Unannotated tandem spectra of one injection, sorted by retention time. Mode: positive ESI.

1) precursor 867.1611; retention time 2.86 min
strong (>30%): 453.059 471.068
medium (5-30%): 208.061 454.061 455.064 472.073
weak (<5%): 190.052 473.076 698.056

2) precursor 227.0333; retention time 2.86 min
strong (>30%): 162.056
medium (5-30%): 116.053 134.064 144.048 163.060 174.022 202.020 208.030 210.044 220.030

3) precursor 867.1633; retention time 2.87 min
strong (>30%): 453.058 471.066
medium (5-30%): 208.061 454.060 455.064 472.075
weak (<5%): 209.066 282.025 660.117 698.055

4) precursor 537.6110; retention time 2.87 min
strong (>30%): 162.057 190.051 208.061 453.058
medium (5-30%): 191.053 209.065 282.027 454.059 471.070 472.072

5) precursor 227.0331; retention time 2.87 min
strong (>30%): 162.057
medium (5-30%): 144.047 163.064 174.027 192.034 202.017 208.027 210.044 220.025
weak (<5%): 134.062

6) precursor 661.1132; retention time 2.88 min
strong (>30%): 282.028 453.059 471.068
medium (5-30%): 162.057 208.063 246.008 264.013 283.034 300.037 454.060

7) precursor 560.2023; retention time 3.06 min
strong (>30%): 201.053 323.090 422.157 439.184
medium (5-30%): 86.099 256.060 370.113 394.164 423.164 440.193

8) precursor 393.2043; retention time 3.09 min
strong (>30%): 216.088 240.088
medium (5-30%): 217.093 230.103 241.091 246.098 268.081 300.108 393.210
weak (<5%): 204.092

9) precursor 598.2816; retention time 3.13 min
strong (>30%): 156.079 177.057 267.172
medium (5-30%): 110.074 137.064 147.043 213.124 250.143 293.152 299.169

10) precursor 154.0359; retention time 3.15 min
strong (>30%): 128.052 146.062
medium (5-30%): 89.042 97.964 101.042 117.065 129.050 130.068 143.044 145.055

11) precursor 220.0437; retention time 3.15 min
strong (>30%): 146.063
medium (5-30%): 128.056 130.071 132.050 147.068 162.057 170.964 184.007 185.013 202.023

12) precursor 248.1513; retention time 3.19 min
strong (>30%): 112.117 155.119 225.091
medium (5-30%): 104.065 123.046 131.051 149.064 161.060 226.092 238.037

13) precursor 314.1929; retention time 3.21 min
strong (>30%): 146.062 248.023 266.032
medium (5-30%): 162.063 193.084 230.013 238.038 240.052 241.083 284.039

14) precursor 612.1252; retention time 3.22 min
strong (>30%): 266.032 421.068
medium (5-30%): 146.064 230.011 248.022 267.034 284.042 422.071 439.077
weak (<5%): 420.177

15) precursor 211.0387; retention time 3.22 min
strong (>30%): 128.051 146.062
medium (5-30%): 118.070 129.053 132.044 147.065 184.006 192.033 194.990 202.019

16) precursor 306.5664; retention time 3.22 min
strong (>30%): 146.062 238.037 266.033
medium (5-30%): 147.065 220.031 222.045 230.010 240.054 248.024 267.038

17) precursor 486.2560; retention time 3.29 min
strong (>30%): 206.118
medium (5-30%): 86.102 107.054 136.081 144.066 157.109 205.129 207.121 277.191 279.122

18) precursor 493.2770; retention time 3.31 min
strong (>30%): 155.121 265.083 493.276
medium (5-30%): 100.080 229.204 251.072 279.139 303.112 322.150 464.248

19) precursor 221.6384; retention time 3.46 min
strong (>30%): 107.054
medium (5-30%): 100.080 108.058 123.051 133.067 149.053 162.058 187.029 206.117
weak (<5%): 84.963

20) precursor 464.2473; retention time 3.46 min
strong (>30%): 464.250
medium (5-30%): 136.081 146.064 155.054 175.120 191.107 220.046 223.024 241.041 253.088

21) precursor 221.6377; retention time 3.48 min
strong (>30%): 162.057
medium (5-30%): 107.053 116.053 134.063 144.047 145.050 148.042 163.060
weak (<5%): 108.057 135.068

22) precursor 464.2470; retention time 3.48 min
strong (>30%): 244.056
medium (5-30%): 110.077 120.084 136.078 162.058 186.092 245.056 271.106 370.884 464.247

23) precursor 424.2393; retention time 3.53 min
strong (>30%): 100.081 118.089
medium (5-30%): 119.092 128.073 157.095 159.094 213.112 230.141 231.171 289.075

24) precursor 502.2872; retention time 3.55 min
strong (>30%): 236.128
medium (5-30%): 116.075 130.125 137.062 206.116 207.123 235.145 250.144 307.199 502.284

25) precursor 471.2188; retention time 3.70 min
strong (>30%): 145.032 147.047 177.056
medium (5-30%): 119.054 178.061 204.103 205.107 234.114 255.102 471.224

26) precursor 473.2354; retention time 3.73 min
strong (>30%): 114.107 255.099 297.111 315.123 473.237
medium (5-30%): 131.132 223.075 256.104 298.115 414.191

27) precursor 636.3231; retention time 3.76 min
strong (>30%): 263.138 323.158 470.227 555.276 585.293 621.311
medium (5-30%): 293.149 295.163 341.170 440.214

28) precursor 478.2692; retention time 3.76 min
strong (>30%): 187.146
medium (5-30%): 116.075 120.086 188.149 215.138 263.142 476.071
weak (<5%): 110.073 136.076 241.159

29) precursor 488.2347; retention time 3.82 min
strong (>30%): 166.052
medium (5-30%): 108.050 120.084 122.062 126.060 138.058 167.056 183.152 217.133 295.165

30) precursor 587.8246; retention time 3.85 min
strong (>30%): 187.145
medium (5-30%): 130.089 180.105 188.151 197.130 215.142 260.198 344.124 470.241 504.329

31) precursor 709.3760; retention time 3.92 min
strong (>30%): 267.169 709.383
medium (5-30%): 180.102 250.143 268.171 415.225 426.181 443.215 467.213 691.353

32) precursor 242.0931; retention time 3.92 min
strong (>30%): 137.063 197.016
medium (5-30%): 107.055 122.040 160.993 187.029 193.070 215.021 228.028 229.088

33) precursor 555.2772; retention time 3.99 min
strong (>30%): 136.042
medium (5-30%): 137.045 148.006 179.087 221.129 222.136 265.152 301.143 511.255 512.254

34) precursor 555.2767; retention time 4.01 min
strong (>30%): 136.042
medium (5-30%): 86.101 110.076 120.084 148.005 156.082 221.126 249.127 263.138 555.272

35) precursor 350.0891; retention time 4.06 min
strong (>30%): 225.089 267.101 295.096 325.070 343.083
medium (5-30%): 221.095 249.091 267.051 268.102 296.096

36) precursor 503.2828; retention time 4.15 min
strong (>30%): 169.133 213.160
medium (5-30%): 112.115 116.074 120.085 214.162 241.155 263.141 503.278
weak (<5%): 197.134

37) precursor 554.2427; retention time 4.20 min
strong (>30%): 536.232 554.244
medium (5-30%): 500.209 518.218 537.236
weak (<5%): 120.082 519.230 520.220 538.237 552.226

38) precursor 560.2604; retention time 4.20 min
strong (>30%): 560.259
medium (5-30%): 116.073 159.091 191.126 192.100 229.152 263.137 305.182 558.242
weak (<5%): 536.236

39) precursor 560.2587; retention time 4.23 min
strong (>30%): 560.263
medium (5-30%): 192.104 263.145 558.244
weak (<5%): 116.074 120.083 187.149 305.188 333.182 554.246

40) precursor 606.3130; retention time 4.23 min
strong (>30%): 206.117 277.188 440.253 458.264
medium (5-30%): 207.120 278.192 359.162 441.242 459.271 606.320

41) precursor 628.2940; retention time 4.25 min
strong (>30%): 628.299
medium (5-30%): 180.103 554.242 560.266
weak (<5%): 245.135 343.170 414.147 518.224 625.307 626.278

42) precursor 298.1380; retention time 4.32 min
strong (>30%): 181.980 199.989 218.001
medium (5-30%): 107.055 107.094 159.114 163.970 211.154 223.015 273.033

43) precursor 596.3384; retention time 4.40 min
strong (>30%): 345.179 346.182 468.248 469.249 470.260 554.244 593.331 594.332
medium (5-30%): 227.117 471.269

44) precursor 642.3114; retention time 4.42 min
strong (>30%): 642.312
medium (5-30%): 345.149 346.156 406.133 471.237 472.237 477.203 552.230 554.244 572.246

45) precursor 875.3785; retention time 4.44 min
strong (>30%): 875.383
medium (5-30%): 593.335
weak (<5%): 101.065 180.101 185.170 397.234 426.250 467.140 519.244 651.286

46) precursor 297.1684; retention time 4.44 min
strong (>30%): 124.079 126.094 285.159
medium (5-30%): 125.087 164.073 180.103 211.122 212.130 283.147 286.164

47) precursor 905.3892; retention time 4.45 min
strong (>30%): 905.392
weak (<5%): 261.168 388.096 560.267 591.332 593.297 593.332 594.334 845.211 903.379

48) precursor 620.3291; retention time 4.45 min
strong (>30%): 206.116 250.105 363.188 454.270 466.225 540.004 558.018
medium (5-30%): 277.186 618.321 620.336

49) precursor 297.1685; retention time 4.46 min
strong (>30%): 124.079 125.087 126.095 164.072 180.102 211.124 270.133 283.141 285.158 286.160

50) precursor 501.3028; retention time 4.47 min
strong (>30%): 217.169 245.164
medium (5-30%): 126.025 132.083 134.100 218.170 228.045 229.151 246.167 273.158

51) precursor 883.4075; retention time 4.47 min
strong (>30%): 554.240 617.247 618.244
medium (5-30%): 323.089 439.182 555.250 589.265 590.258 593.322 615.223

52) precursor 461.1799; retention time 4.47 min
strong (>30%): 120.084 170.121 228.051 263.135 387.072
medium (5-30%): 198.113 344.172 369.061 388.073 461.180

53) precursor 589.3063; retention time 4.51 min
strong (>30%): 343.163 344.171
medium (5-30%): 466.235 468.243
weak (<5%): 345.172 467.241 469.256

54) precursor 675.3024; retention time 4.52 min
strong (>30%): 180.101 383.124
medium (5-30%): 116.071 145.069 303.165 384.128 385.120 416.103 470.258 673.275

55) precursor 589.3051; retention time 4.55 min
strong (>30%): 343.164 344.171
medium (5-30%): 297.163 466.232 468.247 589.314
weak (<5%): 147.044 299.197 467.239 469.265

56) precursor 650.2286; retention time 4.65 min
strong (>30%): 554.243 555.250
medium (5-30%): 137.064 180.102 367.117 403.191 556.246 572.250
weak (<5%): 201.048 284.123

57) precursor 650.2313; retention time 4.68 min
strong (>30%): 554.244
medium (5-30%): 180.106 227.171 229.159 245.104 340.171 555.244 556.248 572.252 648.240

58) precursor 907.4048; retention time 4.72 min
strong (>30%): 907.415
medium (5-30%): 180.102 538.284 905.396
weak (<5%): 191.074 200.143 207.063 285.130 303.177 469.245

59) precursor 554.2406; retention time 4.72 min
strong (>30%): 536.230 554.239
medium (5-30%): 175.122 177.055 180.102 297.197 460.202 501.326 505.282 551.304

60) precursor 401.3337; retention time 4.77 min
strong (>30%): 228.047
medium (5-30%): 95.092 109.104 163.153 182.058 194.061 229.052 366.297 384.317 401.336

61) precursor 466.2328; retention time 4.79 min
strong (>30%): 181.136 225.159
medium (5-30%): 86.101 112.080 124.115 126.132 160.082 169.138 226.164 279.169

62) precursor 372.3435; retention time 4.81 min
strong (>30%): 372.344
medium (5-30%): 107.057 119.087 121.104 147.119 149.136 184.213 199.149 213.165 216.196

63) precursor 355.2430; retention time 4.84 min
strong (>30%): 184.206 200.200 202.220
medium (5-30%): 157.101 162.058 170.114 173.132 178.051 185.218 198.180

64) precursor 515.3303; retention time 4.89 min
strong (>30%): 515.331
medium (5-30%): 126.023 127.046 133.107 166.087 175.116 337.254 413.270 497.320 513.321

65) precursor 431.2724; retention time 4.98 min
strong (>30%): 431.274
medium (5-30%): 133.104 145.103 159.118 173.134 199.149 227.171 337.254 355.259 429.250

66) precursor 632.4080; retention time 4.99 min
strong (>30%): 355.260 356.265 373.272 431.275
medium (5-30%): 229.154 337.243 374.273 391.282 465.243 632.408

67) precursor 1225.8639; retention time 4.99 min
strong (>30%): 355.262 373.271 391.282
medium (5-30%): 356.262 374.276 392.287 409.294 817.577 818.582
weak (<5%): 431.272

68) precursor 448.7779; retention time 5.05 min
strong (>30%): 136.064 355.260 429.229 447.241
medium (5-30%): 145.104 159.120 207.138 337.249 356.262 373.272

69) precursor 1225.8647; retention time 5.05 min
strong (>30%): 373.272 374.275 391.282
medium (5-30%): 355.261 817.574 818.581
weak (<5%): 356.261 375.280 392.286 431.279

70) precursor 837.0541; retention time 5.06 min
strong (>30%): 431.275
medium (5-30%): 373.269 429.258 432.280
weak (<5%): 355.265 391.281 426.332 430.259 447.272 449.288

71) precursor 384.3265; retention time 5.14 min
strong (>30%): 91.059 95.090 348.289 365.315
medium (5-30%): 105.077 119.087 121.105 133.105 330.281 349.287

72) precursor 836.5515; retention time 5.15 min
strong (>30%): 431.275
medium (5-30%): 432.278 632.411 632.913 633.414
weak (<5%): 373.273 391.283 426.320

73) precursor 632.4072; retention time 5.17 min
strong (>30%): 355.263 373.273 632.411
medium (5-30%): 337.254 356.269 374.278 391.286 392.296 431.277 432.277

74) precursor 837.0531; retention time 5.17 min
strong (>30%): 431.275
medium (5-30%): 432.278 632.411 632.914
weak (<5%): 373.273 391.283 426.322 449.284 633.415

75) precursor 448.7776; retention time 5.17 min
strong (>30%): 355.262 429.229 447.239
medium (5-30%): 159.120 193.125 337.252 356.268 373.275 430.227 446.276

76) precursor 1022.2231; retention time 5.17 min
strong (>30%): 373.269 391.281 817.584
medium (5-30%): 374.278 392.285 431.278 613.282 616.226 618.238 818.573

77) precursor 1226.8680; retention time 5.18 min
strong (>30%): 373.275 391.281 817.578 818.582
medium (5-30%): 355.256 374.282 389.267 392.290 799.573 819.578

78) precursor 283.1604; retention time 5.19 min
strong (>30%): 95.089 105.074 145.106 161.132 173.132 215.123 224.123 233.133 269.104 271.123

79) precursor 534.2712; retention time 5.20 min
strong (>30%): 447.239 465.250 466.251 483.260
medium (5-30%): 355.262 429.230 448.248 484.261 511.251 532.335

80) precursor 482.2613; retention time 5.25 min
strong (>30%): 176.108 188.145 289.191
medium (5-30%): 132.082 158.099 160.077 169.135 177.112 189.147 245.166

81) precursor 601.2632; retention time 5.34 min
strong (>30%): 299.138
medium (5-30%): 177.054 231.060 235.117 243.114 271.144 285.128 300.141 340.151 464.275

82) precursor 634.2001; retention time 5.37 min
strong (>30%): 355.262 356.261 465.251 536.234
medium (5-30%): 199.151 373.270 431.279 447.245 534.218 537.233

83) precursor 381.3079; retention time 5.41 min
strong (>30%): 123.084 135.085 147.082 149.098 151.078 163.078 175.113 346.271
medium (5-30%): 165.092 187.111

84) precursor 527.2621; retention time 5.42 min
strong (>30%): 431.277
medium (5-30%): 87.087 126.137 179.076 194.143 233.145 273.193 381.019 432.285 449.287

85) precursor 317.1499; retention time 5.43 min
strong (>30%): 180.105 242.069
medium (5-30%): 100.079 120.083 136.114 160.053 181.103 206.044 224.062 259.137

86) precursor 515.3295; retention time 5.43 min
strong (>30%): 515.336
medium (5-30%): 162.056 180.103 184.076 195.101 223.091 431.247 449.247 467.274 513.329

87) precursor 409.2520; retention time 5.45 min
strong (>30%): 362.303 363.305 409.254
medium (5-30%): 107.089 119.096 128.075 161.136 204.177 245.149 344.291

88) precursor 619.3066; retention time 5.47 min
strong (>30%): 148.006 313.157 395.254 484.250 502.257 520.268 540.007 558.016 619.302
medium (5-30%): 315.170

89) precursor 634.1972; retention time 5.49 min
strong (>30%): 536.233 537.233
medium (5-30%): 148.015 180.116 215.143 502.245 520.269 534.221 538.230 552.228

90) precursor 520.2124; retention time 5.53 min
strong (>30%): 370.134
medium (5-30%): 168.104 227.177 228.048 371.139 388.145 431.236 467.276 517.345 520.208

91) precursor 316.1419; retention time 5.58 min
strong (>30%): 180.102 240.054
medium (5-30%): 109.106 120.084 124.076 181.110 222.047 224.066 242.070 258.067

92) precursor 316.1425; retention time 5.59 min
strong (>30%): 180.104 258.063
medium (5-30%): 124.078 181.108 204.033 214.075 222.042 224.060 240.053 242.069

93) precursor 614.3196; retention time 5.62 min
strong (>30%): 180.102 303.170 313.151 315.166 325.151
medium (5-30%): 202.084 304.174 305.183 314.154 327.168

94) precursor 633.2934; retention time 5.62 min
strong (>30%): 180.104 347.126 349.139 365.135 367.151 454.194 508.214 536.237 633.290
medium (5-30%): 329.115

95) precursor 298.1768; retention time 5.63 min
strong (>30%): 166.087 180.103 181.106
medium (5-30%): 93.073 108.083 126.093 138.095 150.094 168.102 267.157

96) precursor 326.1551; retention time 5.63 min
strong (>30%): 180.103
medium (5-30%): 85.036 121.103 149.063 169.052 206.053 224.050 240.052 242.075 243.079

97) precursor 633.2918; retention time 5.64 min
strong (>30%): 180.104 347.124 349.143 365.136 367.151 508.210 536.229 631.278 633.291
medium (5-30%): 510.223

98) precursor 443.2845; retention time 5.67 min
strong (>30%): 443.286
medium (5-30%): 135.121 148.007 149.097 177.126 180.103 191.140 337.196 385.204 441.285

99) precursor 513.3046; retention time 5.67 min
strong (>30%): 180.103
medium (5-30%): 181.107 224.061 225.111 242.072 331.132 347.123 349.145 365.138 367.153

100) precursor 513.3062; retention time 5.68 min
strong (>30%): 180.104
medium (5-30%): 138.054 181.108 225.117 347.130 367.153 413.204 465.252 510.261 511.305

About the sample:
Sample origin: Mus musculus
Instrument: maXis 4G
Material: feces
Extract: methanol-water (7:3)
Treatment: vehicle
Time: time point 2
Study: Bile acids gavage experiment
